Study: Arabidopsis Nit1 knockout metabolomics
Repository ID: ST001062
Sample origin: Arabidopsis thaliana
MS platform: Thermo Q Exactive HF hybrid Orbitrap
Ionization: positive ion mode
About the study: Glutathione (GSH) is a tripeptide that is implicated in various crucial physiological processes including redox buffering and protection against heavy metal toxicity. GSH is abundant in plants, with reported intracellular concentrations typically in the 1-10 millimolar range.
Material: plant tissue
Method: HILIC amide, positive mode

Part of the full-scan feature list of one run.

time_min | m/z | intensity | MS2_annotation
9.06 | 244.0931 | 5.5e7 |
9.06 | 179.1286 | 2.0e7 |
9.06 | 357.2501 | 1.1e7 |
9.06 | 321.1296 | 9.9e6 | C12H21N2O8+
9.07 | 185.1286 | 8.4e6 |
9.10 | 175.1443 | 5.8e7 | C8H19N2O2+
9.11 | 189.1351 | 2.8e7 |
9.12 | 147.0765 | 1.0e7 |
9.12 | 130.0500 | 6.7e6 |
9.13 | 137.0638 | 1.3e7 |
9.14 | 134.0449 | 1.2e8 | C4H7NO4 [M+H]+
9.14 | 88.0394 | 1.0e7 |
9.14 | 116.0344 | 7.0e6 | C4H6NO3+
9.14 | 135.0482 | 5.3e6 |
9.15 | 189.1599 | 5.8e8 | C9H21N2O2+
9.15 | 130.0864 | 6.1e6 | C6H12NO2+
9.17 | 246.1815 | 3.6e7 | C11H24N3O3+
9.18 | 439.1426 | 1.0e7 |
9.19 | 89.1074 | 2.8e7 |
9.19 | 72.0809 | 2.7e7 |
9.20 | 72.0809 | 3.1e7 |
9.22 | 261.1449 | 5.6e6 | C11H21N2O5+
9.23 | 161.1286 | 1.2e7 | N-Methyllysine, C7H16N2O2 [M+H]+
9.26 | 184.0735 | 1.7e8 | C5H15NO4P [M]+
9.26 | 367.1398 | 2.3e7 | C10H29N2O8P2+
9.28 | 156.0770 | 8.4e7 | C6H9N3O2 [M+H]+
9.28 | 110.0714 | 6.3e6 | C5H8N3+
9.31 | 164.0741 | 2.4e8 |
9.31 | 102.0551 | 7.7e7 | C4H8NO2+
9.34 | 100.0758 | 7.6e6 |
9.35 | 170.0925 | 1.7e7 | C7H12N3O2+
9.36 | 360.1504 | 2.5e7 |
9.36 | 365.1058 | 8.5e6 |
9.39 | 234.1815 | 1.2e7 | C10H24N3O3+
9.40 | 358.1855 | 1.9e7 |
9.41 | 175.1192 | 2.3e8 |
9.45 | 367.1399 | 5.7e6 | C10H29N2O8P2+
9.49 | 147.1129 | 5.3e7 |
9.49 | 130.0864 | 1.5e7 | C6H12NO2+
9.50 | 355.1552 | 6.1e6 |
9.52 | 100.0758 | 7.9e6 |
9.54 | 133.0973 | 1.7e7 | C5H13N2O2+
9.54 | 116.0708 | 1.2e7 | C5H10NO2+
9.62 | 435.1370 | 1.4e7 |
9.64 | 399.1450 | 4.9e7 | S-adenosyl-L-methionine, C15H22N6O5S [M+H]+
9.69 | 421.1214 | 1.5e7 |
9.80 | 111.0095 | 1.7e7 |
9.80 | 146.1653 | 4.1e7 | spermidine, C7H19N3 [M+H]+
9.81 | 100.0758 | 6.9e6 |
9.82 | 110.0088 | 1.5e8 |
9.82 | 128.0193 | 1.0e8 |
9.82 | 241.9998 | 4.7e7 |
9.82 | 223.9892 | 2.3e7 |
9.82 | 355.9803 | 1.3e7 |
9.82 | 337.9696 | 1.0e7 |
9.82 | 356.9814 | 5.6e6 |
9.82 | 357.9774 | 5.6e6 |
9.82 | 82.5372 | 3.5e7 |
9.82 | 91.5424 | 5.4e6 |
9.83 | 151.0353 | 3.0e8 |
9.83 | 265.0159 | 8.9e7 |
9.83 | 169.0459 | 2.3e7 |
9.83 | 123.0404 | 1.1e7 |
9.83 | 192.0619 | 1.1e7 |
9.83 | 423.9551 | 9.1e6 |
9.83 | 378.9962 | 7.1e6 |
9.83 | 425.9527 | 5.8e6 |
9.83 | 309.9747 | 5.0e6 |
9.84 | 94.0452 | 3.3e7 |
9.85 | 110.0088 | 1.6e8 |
9.85 | 112.0063 | 2.4e7 |
9.88 | 100.0758 | 7.0e6 |
9.89 | 111.0103 | 1.6e7 |
9.92 | 130.0169 | 1.1e7 |
9.92 | 82.5372 | 1.5e7 |
9.93 | 111.0098 | 1.2e7 |
9.95 | 160.1809 | 2.8e7 | C8H22N3+
9.95 | 111.0107 | 1.0e7 |
9.95 | 94.0452 | 9.5e6 |
9.95 | 147.1627 | 7.4e6 |
9.96 | 72.0809 | 1.1e7 |
9.96 | 146.1652 | 1.1e9 | spermidine, C7H19N3 [M+H]+
9.96 | 129.1387 | 7.1e7 | C7H17N2+
9.96 | 112.1122 | 2.5e7 | C7H14N+
9.97 | 214.1401 | 6.1e6 |
9.99 | 72.0809 | 9.3e6 |
10.01 | 304.1506 | 7.3e6 |
10.02 | 146.0641 | 1.5e7 | C6H12NOS+
10.02 | 72.0809 | 5.4e6 |
10.05 | 88.0759 | 5.1e6 |
10.06 | 146.0639 | 1.5e7 | C6H12NOS+
10.09 | 88.0758 | 5.3e6 |
10.12 | 84.9596 | 6.6e6 |
10.13 | 146.1652 | 5.4e8 | spermidine, C7H19N3 [M+H]+
10.13 | 129.1387 | 3.3e7 | C7H17N2+
10.13 | 112.1122 | 1.1e7 | C7H14N+
10.13 | 72.0809 | 6.6e6 |
10.13 | 147.1626 | 5.5e6 |
10.14 | 102.0339 | 6.9e6 |
10.15 | 84.9598 | 1.1e8 |
